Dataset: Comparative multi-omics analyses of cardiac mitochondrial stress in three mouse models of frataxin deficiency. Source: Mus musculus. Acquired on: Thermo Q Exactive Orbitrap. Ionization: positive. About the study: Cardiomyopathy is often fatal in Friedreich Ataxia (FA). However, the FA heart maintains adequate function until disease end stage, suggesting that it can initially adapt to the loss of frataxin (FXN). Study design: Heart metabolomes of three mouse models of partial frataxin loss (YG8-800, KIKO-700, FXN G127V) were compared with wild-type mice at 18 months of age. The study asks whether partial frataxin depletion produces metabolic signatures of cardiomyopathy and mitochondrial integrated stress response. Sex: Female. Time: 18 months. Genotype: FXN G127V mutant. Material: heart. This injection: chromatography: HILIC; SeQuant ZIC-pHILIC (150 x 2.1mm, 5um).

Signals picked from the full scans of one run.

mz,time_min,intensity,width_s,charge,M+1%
206.040,8.09,3.7e4,13,-,-
357.250,8.09,3.6e4,17,-,-
147.169,8.09,3.5e4,53,-,-
75.100,8.09,3.4e4,34,-,-
172.116,8.09,3.3e4,53,-,-
257.074,8.11,2.3e5,13,-,-
269.081,8.11,1.6e5,15,-,-
105.074,8.11,1.1e5,15,-,-
253.103,8.11,1.0e5,12,-,-
207.081,8.11,7.8e4,15,-,-
235.092,8.11,5.1e4,15,-,-
273.048,8.13,6.9e4,12,-,-
230.033,8.13,5.9e4,18,-,-
135.055,8.13,5.6e4,77,-,-
211.039,8.13,5.4e4,20,-,-
123.079,8.13,4.7e4,54,-,-
307.025,8.13,4.0e4,18,-,-
140.071,8.13,3.8e4,21,-,-
323.003,8.13,3.6e4,17,-,-
141.102,8.13,3.4e4,48,-,-
166.108,8.15,3.4e5,16,1,8
182.118,8.15,2.8e5,43,-,-
236.038,8.15,2.2e5,22,1,13
84.081,8.15,1.5e5,20,-,-
217.119,8.15,1.1e5,12,-,-
155.082,8.15,8.7e4,49,-,-
277.014,8.15,7.4e4,20,-,-
172.133,8.15,5.8e4,45,-,-
282.026,8.15,5.5e4,15,-,-
291.063,8.15,4.6e4,10,-,-
174.050,8.15,4.4e4,12,-,-
339.133,8.15,4.1e4,12,-,-
398.989,8.15,3.9e4,20,-,-
275.085,8.15,3.4e4,11,-,-
227.061,8.15,3.3e4,56,-,-
252.016,8.17,2.0e5,21,-,-
292.992,8.17,9.8e4,20,-,-
353.051,8.17,7.3e4,22,-,-
311.040,8.17,7.1e4,20,-,-
383.011,8.17,6.2e4,20,-,-
369.028,8.17,6.0e4,22,-,-
252.065,8.17,5.9e4,20,-,-
328.002,8.17,4.7e4,20,-,-
186.149,8.17,4.0e4,38,-,-
213.123,8.19,7.5e4,55,-,-
242.113,8.19,3.8e4,10,-,-
238.987,8.19,3.7e4,25,-,-
327.018,8.19,3.5e4,18,-,-
216.123,8.21,2.4e5,13,1,13
187.108,8.21,2.3e5,13,-,-
368.978,8.21,4.2e4,22,-,-
219.134,8.23,4.9e4,13,-,-
195.011,8.23,4.2e4,21,-,-
112.087,8.23,3.5e4,49,-,-
353.001,8.23,3.4e4,23,-,-
194.118,8.25,4.5e5,28,-,-
94.065,8.25,3.6e5,22,1,7
192.123,8.25,1.8e5,12,-,-
215.139,8.25,1.8e5,13,-,-
184.064,8.25,1.5e5,12,-,-
185.092,8.25,4.5e4,88,-,-
129.139,8.25,4.0e4,62,-,-
239.128,8.25,3.8e4,55,-,-
241.060,8.25,3.5e4,9,-,-
146.980,8.27,3.2e4,76,-,-
130.050,8.29,1.5e5,44,-,-
241.103,8.29,1.3e5,13,-,-
165.114,8.29,6.3e4,60,-,-
181.037,8.29,5.0e4,43,-,-
267.134,8.29,4.8e4,9,-,-
320.040,8.29,4.0e4,6,-,-
156.102,8.29,3.9e4,99,-,-
154.086,8.29,3.5e4,68,-,-
183.121,8.29,3.3e4,27,-,-
215.223,8.31,1.7e5,57,-,-
116.066,8.31,1.4e5,13,-,-
212.128,8.31,1.2e5,24,-,-
203.223,8.31,9.4e4,63,-,-
279.063,8.31,8.9e4,13,-,-
263.085,8.31,8.9e4,11,-,-
290.043,8.31,5.6e4,11,-,-
182.093,8.31,3.4e4,45,-,-
119.083,8.31,3.2e4,13,-,-
146.165,8.33,4.4e5,55,-,-
72.081,8.33,4.3e5,15,-,-
159.113,8.33,1.9e5,43,-,-
116.066,8.33,1.7e5,5,-,-
257.081,8.33,8.4e4,13,-,-
119.016,8.33,8.1e4,13,-,-
116.063,8.33,7.6e4,11,-,-
201.124,8.33,5.7e4,34,-,-
181.021,8.33,5.0e4,20,-,-
136.043,8.33,4.5e4,9,-,-
162.050,8.33,3.6e4,10,-,-
334.105,8.33,3.3e4,6,-,-
133.076,8.33,3.2e4,47,-,-
268.061,8.35,2.7e5,12,-,-
171.090,8.35,2.6e5,13,-,-
176.165,8.35,1.9e5,18,-,-
252.083,8.35,1.8e5,13,-,-
301.106,8.35,1.6e5,13,-,-
186.087,8.35,1.2e5,10,-,-
208.048,8.35,8.3e4,10,-,-
274.065,8.35,7.3e4,10,-,-
162.014,8.35,6.6e4,9,-,-
154.050,8.35,6.0e4,91,-,-
100.039,8.35,5.6e4,73,-,-
250.051,8.35,5.2e4,7,-,-
323.088,8.35,4.3e4,12,-,-
96.068,8.35,4.0e4,11,-,-
228.146,8.35,3.6e4,6,-,-
330.191,8.35,3.4e4,10,-,-
198.087,8.37,2.2e5,12,-,-
288.029,8.37,1.0e5,20,-,-
277.090,8.37,9.0e4,10,-,-
309.087,8.37,6.5e4,13,-,-
156.077,8.37,5.6e4,78,-,-
126.103,8.37,4.6e4,13,-,-
242.152,8.37,4.5e4,15,-,-
179.054,8.37,4.4e4,38,-,-
331.069,8.37,3.9e4,10,-,-
140.045,8.37,3.6e4,21,-,-
254.081,8.37,3.4e4,12,-,-
70.065,8.39,4.1e5,9,-,-
239.088,8.39,3.9e5,15,1,12
214.056,8.39,2.4e5,13,-,-
214.039,8.39,1.7e5,13,-,-
109.076,8.39,1.2e5,27,-,-
277.047,8.39,1.2e5,17,-,-
152.082,8.39,8.4e4,50,-,-
312.086,8.39,7.2e4,9,-,-
312.123,8.39,6.5e4,9,-,-
395.097,8.39,5.2e4,9,-,-
274.059,8.39,4.6e4,12,-,-
247.079,8.39,3.4e4,12,-,-
152.057,8.41,3.5e5,15,-,-
174.149,8.41,2.7e5,13,-,-
286.033,8.41,2.5e5,17,-,-
157.097,8.41,2.2e5,16,-,-
117.068,8.41,1.2e5,16,-,-
299.119,8.41,1.0e5,9,-,-
205.119,8.41,8.8e4,11,-,-
198.061,8.41,8.0e4,10,-,-
238.050,8.41,7.2e4,12,-,-
310.107,8.41,5.5e4,9,-,-
271.060,8.41,5.2e4,9,-,-
258.082,8.41,4.5e4,5,-,-
154.061,8.41,4.4e4,78,-,-
347.107,8.41,3.9e4,5,-,-
313.125,8.41,3.8e4,9,-,-
220.043,8.41,3.5e4,7,-,-
284.099,8.44,4.0e5,17,1,11
203.139,8.44,1.5e5,13,-,-
219.098,8.44,1.1e5,10,-,-
302.208,8.44,1.1e5,10,-,-
312.061,8.44,4.1e4,11,-,-
322.055,8.46,1.2e5,12,-,-
261.070,8.46,8.9e4,16,-,-
299.066,8.46,7.9e4,10,-,-
332.076,8.46,4.8e4,10,-,-
354.058,8.46,4.1e4,6,-,-
258.040,8.48,1.9e5,12,-,-
242.062,8.48,8.2e4,15,-,-
164.092,8.48,6.7e4,15,-,-
185.059,8.48,4.3e4,55,-,-
161.092,8.48,4.1e4,5,-,-
241.079,8.48,3.7e4,10,-,-
153.139,8.48,3.3e4,18,-,-
107.967,8.50,1.5e5,29,-,-
233.113,8.50,1.4e5,12,-,-
318.191,8.50,1.0e5,15,-,-
267.137,8.50,6.7e4,15,-,-
369.082,8.50,4.0e4,6,-,-
420.332,8.50,3.7e4,11,-,-
105.104,8.52,1.5e5,15,-,-
138.055,8.52,1.5e5,12,-,-
270.202,8.52,1.3e5,12,-,-
207.081,8.52,1.1e5,32,-,-
183.025,8.52,8.9e4,37,-,-
239.106,8.52,6.6e4,10,-,-
240.066,8.52,6.5e4,101,-,-
169.105,8.52,5.9e4,17,-,-
324.086,8.52,4.7e4,5,-,-
107.070,8.52,4.6e4,53,-,-
184.045,8.54,2.1e5,42,-,-
182.026,8.54,8.3e4,49,-,-
144.982,8.54,7.7e4,79,-,-
148.114,8.54,5.7e4,12,-,-
229.063,8.54,5.6e4,13,-,-
255.095,8.54,4.7e4,10,-,-
280.139,8.54,4.6e4,10,-,-
244.129,8.54,4.3e4,24,-,-
368.149,8.54,4.2e4,11,-,-
136.039,8.54,3.8e4,11,-,-
224.051,8.54,3.7e4,33,-,-
206.067,8.54,3.7e4,54,-,-
235.066,8.56,9.7e4,16,-,-
295.045,8.56,8.8e4,15,-,-
98.975,8.56,8.1e4,84,-,-
292.070,8.56,7.0e4,18,-,-
